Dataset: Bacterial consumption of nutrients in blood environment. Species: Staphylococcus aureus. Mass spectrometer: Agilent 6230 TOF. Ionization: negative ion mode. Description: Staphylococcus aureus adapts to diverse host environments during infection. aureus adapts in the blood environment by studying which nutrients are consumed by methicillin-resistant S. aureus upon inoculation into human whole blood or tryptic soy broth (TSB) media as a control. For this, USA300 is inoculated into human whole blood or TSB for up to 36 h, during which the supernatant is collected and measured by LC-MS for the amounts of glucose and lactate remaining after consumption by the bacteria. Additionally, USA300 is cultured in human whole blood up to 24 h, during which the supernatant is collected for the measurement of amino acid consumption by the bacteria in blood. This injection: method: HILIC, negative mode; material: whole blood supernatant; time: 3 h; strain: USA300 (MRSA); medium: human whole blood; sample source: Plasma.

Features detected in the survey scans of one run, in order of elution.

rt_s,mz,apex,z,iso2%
109,436.150,8.4e3,-,-
110,451.187,3.7e4,-,-
110,296.009,3.3e4,-,-
110,483.149,2.1e4,-,-
110,413.965,2.0e4,-,-
110,612.290,1.9e4,-,-
110,354.125,1.9e4,-,-
110,491.042,1.4e4,-,-
110,566.219,1.3e4,-,-
110,571.132,1.2e4,-,-
110,757.483,1.1e4,-,-
110,329.059,1.1e4,-,-
110,285.044,1.1e4,-,-
110,852.293,9.0e3,-,-
111,765.372,1.9e4,1,-
111,439.023,1.8e4,-,-
111,779.388,1.5e4,1,-
111,389.075,1.4e4,-,-
111,786.519,1.2e4,-,-
111,543.139,1.0e4,-,-
112,199.803,1.6e4,-,-
113,1053.884,1.1e4,-,-
114,671.135,1.9e4,-,-
114,707.306,1.9e4,1,-
114,146.954,1.2e4,-,-
114,284.986,1.1e4,-,-
114,785.085,9.3e3,-,-
114,883.058,7.5e3,-,-
115,867.086,2.9e4,-,-
115,363.120,2.9e4,-,-
115,763.366,1.5e4,1,-
115,116.926,1.4e4,-,-
115,987.046,1.2e4,-,-
115,747.129,9.6e3,-,-
115,1085.023,8.7e3,-,-
115,869.066,7.2e3,-,-
115,637.351,7.0e3,-,-
116,749.350,3.5e4,1,41
116,508.998,2.8e4,-,-
116,268.990,1.7e4,-,-
116,530.979,1.4e4,-,-
117,488.876,2.9e4,-,-
117,407.133,2.7e4,-,-
117,421.007,2.5e4,-,-
117,442.089,2.2e4,-,-
117,628.956,1.6e4,-,-
117,334.070,1.6e4,-,-
117,504.052,1.4e4,-,-
117,509.059,1.3e4,-,-
117,379.089,1.0e4,-,-
117,611.880,8.8e3,-,-
118,406.075,3.7e4,-,-
118,526.832,3.6e4,-,-
118,416.860,2.6e4,-,-
118,230.993,2.2e4,-,-
118,621.162,2.1e4,-,-
118,378.855,2.1e4,-,-
118,421.143,2.0e4,-,-
118,266.969,2.0e4,-,-
118,246.991,1.9e4,-,-
118,414.092,1.9e4,-,-
118,891.385,1.9e4,1,-
118,253.037,1.8e4,-,-
118,178.883,1.7e4,-,-
118,288.000,1.4e4,-,-
118,469.120,1.4e4,-,-
118,323.046,1.3e4,-,-
118,567.100,1.2e4,-,-
118,486.046,1.1e4,-,-
118,335.880,1.1e4,-,-
118,434.861,9.8e3,-,-
118,530.234,8.2e3,-,-
118,370.066,7.6e3,-,-
118,351.054,6.8e3,-,-
118,284.044,6.8e3,-,-
118,326.040,6.5e3,-,-
119,414.853,3.7e4,-,-
119,354.886,3.6e4,-,-
119,523.185,3.2e4,1,-
119,238.920,3.2e4,-,-
119,174.946,3.1e4,-,-
119,690.215,3.1e4,-,-
119,364.945,2.7e4,-,-
119,503.159,2.6e4,-,-
119,274.917,2.4e4,-,-
119,316.890,2.4e4,-,-
119,396.852,1.9e4,-,-
119,485.152,1.6e4,-,-
119,392.903,1.4e4,-,-
119,88.987,1.4e4,-,-
119,394.854,1.3e4,-,-
119,214.050,1.3e4,-,-
119,350.965,1.3e4,-,-
119,236.092,1.2e4,-,-
119,793.407,1.2e4,-,-
119,208.016,1.1e4,-,-
119,100.003,9.7e3,-,-
119,632.787,9.4e3,-,-
119,624.807,9.2e3,-,-
119,544.257,9.1e3,-,-
119,908.148,9.1e3,-,-
119,466.069,9.1e3,-,-
119,308.094,9.0e3,-,-
119,652.222,9.0e3,-,-
119,328.182,8.2e3,-,-
120,110.985,3.6e4,-,-
120,174.948,2.7e4,-,-
120,197.893,2.4e4,-,-
120,182.034,2.0e4,-,-
120,252.992,1.9e4,-,-
120,173.984,1.7e4,-,-
120,463.229,1.7e4,-,-
120,503.256,1.6e4,-,-
120,614.213,1.5e4,-,-
120,298.886,1.4e4,-,-
120,159.019,1.3e4,-,-
120,495.189,1.3e4,-,-
120,581.113,1.2e4,-,-
120,221.951,1.1e4,-,-
120,378.911,1.1e4,-,-
120,368.090,1.1e4,-,-
120,711.108,1.1e4,-,-
120,78.918,1.1e4,-,-
120,80.917,1.0e4,-,-
120,482.061,9.7e3,-,-
120,810.167,7.7e3,-,-
120,497.297,6.5e3,-,-
120,114.933,6.5e3,-,-
120,799.530,6.4e3,-,-
121,461.215,3.3e4,1,-
121,180.032,2.2e4,-,-
121,519.223,2.1e4,-,-
121,428.857,2.0e4,-,-
121,165.024,2.0e4,-,-
121,384.082,1.8e4,-,-
121,582.181,1.4e4,-,-
121,809.080,1.3e4,-,-
121,820.437,1.2e4,-,-
121,245.038,1.1e4,-,-
121,499.158,1.0e4,-,-
121,166.015,1.0e4,-,-
121,175.021,9.4e3,-,-
121,252.921,8.7e3,-,-
121,210.030,8.7e3,-,-
121,497.171,8.2e3,-,-
121,531.220,7.8e3,-,-
121,418.077,6.9e3,-,-
122,110.980,3.5e4,-,-
122,550.086,2.0e4,-,-
122,321.026,1.3e4,-,-
122,249.966,1.3e4,-,-
122,400.077,1.0e4,-,-
122,198.897,8.9e3,-,-
122,147.025,8.8e3,-,-
122,308.016,8.5e3,-,-
122,565.262,8.5e3,-,-
122,587.260,7.7e3,-,-
122,638.213,7.3e3,-,-
122,351.059,6.9e3,-,-
122,373.069,6.8e3,-,-
122,622.253,6.3e3,-,-
123,521.228,3.7e4,1,-
123,171.006,2.7e4,-,-
123,649.255,1.5e4,-,-
123,917.401,1.4e4,1,-
123,667.328,1.4e4,-,-
123,365.051,1.4e4,-,-
123,536.232,9.4e3,-,-
123,537.227,9.4e3,-,-
123,187.942,7.3e3,-,-
123,330.880,7.1e3,-,-
124,489.958,3.4e4,-,-
124,197.028,3.4e4,-,-
124,507.230,2.7e4,-,-
124,609.916,2.4e4,-,-
124,819.423,1.9e4,-,-
124,598.279,1.6e4,1,-
124,681.345,1.4e4,1,-
124,583.277,1.2e4,-,-
124,608.835,1.2e4,-,-
124,626.304,1.1e4,-,-
124,697.338,1.0e4,-,-
124,741.369,9.6e3,-,-
124,711.354,9.3e3,-,-
124,695.359,8.9e3,-,-
124,584.256,8.7e3,-,-
124,666.299,7.7e3,-,-
124,635.058,7.5e3,-,-
125,391.982,3.0e4,-,-
125,232.934,1.5e4,-,-
125,747.236,9.4e3,-,-
125,204.977,8.4e3,-,-
125,827.852,8.1e3,-,-
125,154.925,7.9e3,-,-
125,183.000,7.8e3,-,-
126,154.966,1.5e4,-,-
126,744.767,8.9e3,-,-
126,315.999,7.7e3,-,-
126,1117.024,7.0e3,-,-
127,491.040,9.7e3,-,-
128,669.985,2.9e4,-,-
128,254.982,2.2e4,-,-
128,256.090,1.7e4,-,-
128,217.037,1.7e4,-,-
128,572.007,1.4e4,-,-
128,279.043,1.2e4,-,-
128,583.198,1.0e4,-,-
128,631.898,8.4e3,-,-
128,610.995,7.1e3,-,-
128,461.194,6.9e3,-,-
129,215.031,2.5e4,-,-
129,729.874,1.3e4,-,-
129,292.067,1.2e4,-,-
129,549.239,8.4e3,-,-
129,873.193,7.6e3,-,-
129,527.914,7.3e3,-,-
129,547.231,6.4e3,-,-
130,314.904,3.7e4,-,-
130,1066.927,3.4e4,-,-
130,507.119,2.0e4,-,-
130,264.940,1.1e4,-,-
130,130.951,1.0e4,-,-
130,1115.951,8.3e3,-,-
130,435.166,8.1e3,-,-
130,1012.657,6.6e3,-,-
131,693.251,3.7e4,1,-
131,142.927,3.4e4,-,-
131,735.336,3.2e4,1,-
131,721.321,3.0e4,1,-
131,728.793,2.5e4,-,-
131,749.350,2.3e4,1,-
131,532.839,2.2e4,-,-
131,187.012,2.0e4,-,-
131,519.192,1.8e4,-,-
131,268.986,1.6e4,-,-
131,233.947,1.6e4,-,-
131,412.146,1.6e4,-,-
131,489.121,1.6e4,-,-
131,707.309,1.4e4,1,-
131,503.174,1.4e4,-,-
131,646.790,1.4e4,-,-
131,519.251,1.3e4,-,-
131,278.017,1.3e4,-,-
131,494.220,1.3e4,-,-
131,489.182,1.2e4,-,-
131,509.086,8.5e3,-,-
131,365.044,8.4e3,-,-
131,763.367,8.1e3,-,-
131,284.986,7.4e3,-,-
131,548.814,7.1e3,-,-
131,750.775,6.9e3,-,-
131,323.032,6.8e3,-,-
131,911.186,6.7e3,-,-
131,510.170,6.6e3,-,-
131,237.895,6.3e3,-,-
131,848.752,6.3e3,-,-
131,99.926,6.1e3,-,-
132,146.922,2.7e4,-,-
132,1017.971,1.9e4,1,-
132,690.216,1.9e4,-,-
132,765.211,1.6e4,-,-
132,130.938,1.3e4,-,-
132,465.190,7.5e3,-,-
132,908.148,7.5e3,-,-
132,810.173,7.2e3,-,-
132,475.200,6.5e3,-,-
133,133.922,3.1e4,-,-
133,523.187,1.6e4,-,-
133,469.118,8.7e3,-,-
133,524.179,8.2e3,-,-
133,141.922,7.2e3,-,-
133,1063.936,6.5e3,-,-
134,146.955,1.6e4,-,-
134,232.938,1.1e4,-,-
134,595.273,8.6e3,-,-
134,111.851,7.6e3,-,-
134,252.909,7.0e3,-,-
134,602.214,6.7e3,-,-
135,515.914,3.1e4,-,-
135,635.872,2.8e4,-,-
135,343.022,1.1e4,-,-
135,755.832,1.1e4,-,-
135,657.857,1.1e4,-,-
135,551.256,8.4e3,-,-
135,606.254,8.3e3,-,-
135,642.304,7.4e3,-,-
135,267.050,6.5e3,-,-
136,620.272,1.6e4,-,-
136,419.019,1.2e4,-,-
136,760.889,1.2e4,-,-
137,662.910,3.6e4,-,-
137,699.189,2.3e4,1,-
137,542.952,1.6e4,-,-
137,634.289,1.2e4,1,-
137,520.205,1.2e4,-,-
137,156.999,1.1e4,-,-
137,171.060,1.1e4,-,-
137,453.135,1.1e4,-,-
137,614.244,9.8e3,-,-
137,628.289,9.1e3,-,-
137,640.932,8.9e3,-,-
137,885.907,7.9e3,-,-
137,245.037,7.8e3,-,-
138,787.926,1.5e4,-,-
138,321.039,1.3e4,-,-
138,538.141,1.3e4,-,-
138,681.334,1.0e4,-,-
138,540.232,9.2e3,-,-
138,242.074,8.9e3,-,-
138,654.448,8.6e3,-,-
138,765.950,8.5e3,-,-
138,665.436,7.3e3,-,-
138,447.205,7.0e3,-,-
138,794.983,6.3e3,-,-
138,899.444,6.2e3,-,-
139,792.980,2.0e4,-,-
139,260.044,1.4e4,-,-
139,182.030,1.1e4,-,-
139,605.457,8.3e3,-,-
139,1015.987,7.6e3,-,-
139,890.968,6.7e3,-,-
139,111.943,6.6e3,-,-
140,814.961,1.4e4,-,-
140,716.977,1.2e4,-,-
140,912.942,1.2e4,-,-
140,841.992,9.6e3,-,-
140,235.997,9.3e3,-,-
140,1045.012,8.3e3,-,-
140,697.310,7.4e3,-,-
140,1026.970,7.2e3,-,-
140,681.482,7.1e3,-,-
140,730.473,6.7e3,-,-
141,569.989,3.2e4,-,-
141,695.003,3.0e4,1,28
141,126.002,2.9e4,-,-
141,1056.929,2.9e4,-,-
141,820.018,2.4e4,1,31
141,436.181,2.3e4,-,-
141,271.004,1.9e4,-,-
141,499.053,1.9e4,-,-
141,619.004,1.6e4,-,-
141,722.041,1.2e4,-,-
141,917.998,1.2e4,-,-
141,939.977,1.0e4,-,-
141,945.034,9.2e3,-,-
141,847.057,8.9e3,-,-
141,1045.995,7.8e3,-,-
141,744.010,6.7e3,-,-
141,659.182,6.6e3,-,-
141,793.994,6.3e3,-,-
142,591.969,2.0e4,-,-
142,493.994,1.6e4,-,-
142,368.980,1.2e4,-,-
142,668.307,1.1e4,-,-
143,689.947,1.9e4,-,-
143,1037.983,1.1e4,-,-
143,711.927,6.6e3,-,-
144,564.934,2.6e4,-,-
144,466.957,2.1e4,-,-
144,662.078,7.1e3,-,-
145,554.252,2.9e4,1,-
145,237.988,2.6e4,-,-
145,596.297,2.0e4,1,-
145,532.255,1.6e4,-,-
145,379.085,1.5e4,-,-
145,782.869,7.1e3,-,-
145,782.033,6.7e3,-,-
146,439.919,2.8e4,-,-
146,112.937,2.6e4,-,-
146,1067.928,1.0e4,-,-
146,126.990,7.5e3,-,-
146,577.063,7.1e3,-,-
146,378.088,6.4e3,-,-
146,233.946,6.2e3,-,-
147,256.090,2.4e4,-,-
147,292.068,2.1e4,-,-
147,304.991,1.9e4,-,-
147,521.239,1.7e4,-,-
147,481.172,1.5e4,-,-
147,426.154,9.3e3,-,-
147,219.046,8.5e3,-,-
147,455.108,8.0e3,-,-
147,518.231,7.4e3,-,-
147,760.891,7.4e3,-,-
147,152.988,7.3e3,-,-
147,362.955,7.2e3,-,-
147,720.290,7.0e3,-,-
147,584.163,6.6e3,-,-
148,537.896,3.7e4,-,-
148,439.168,2.5e4,-,-
148,479.223,2.2e4,1,-
148,217.045,2.1e4,-,-
148,657.855,1.8e4,-,-
148,635.873,1.7e4,-,-
148,307.001,1.7e4,-,-
148,279.047,1.4e4,-,-
148,546.268,1.4e4,-,-
148,721.319,1.3e4,1,-
148,735.336,1.2e4,1,-
148,533.224,1.2e4,-,-
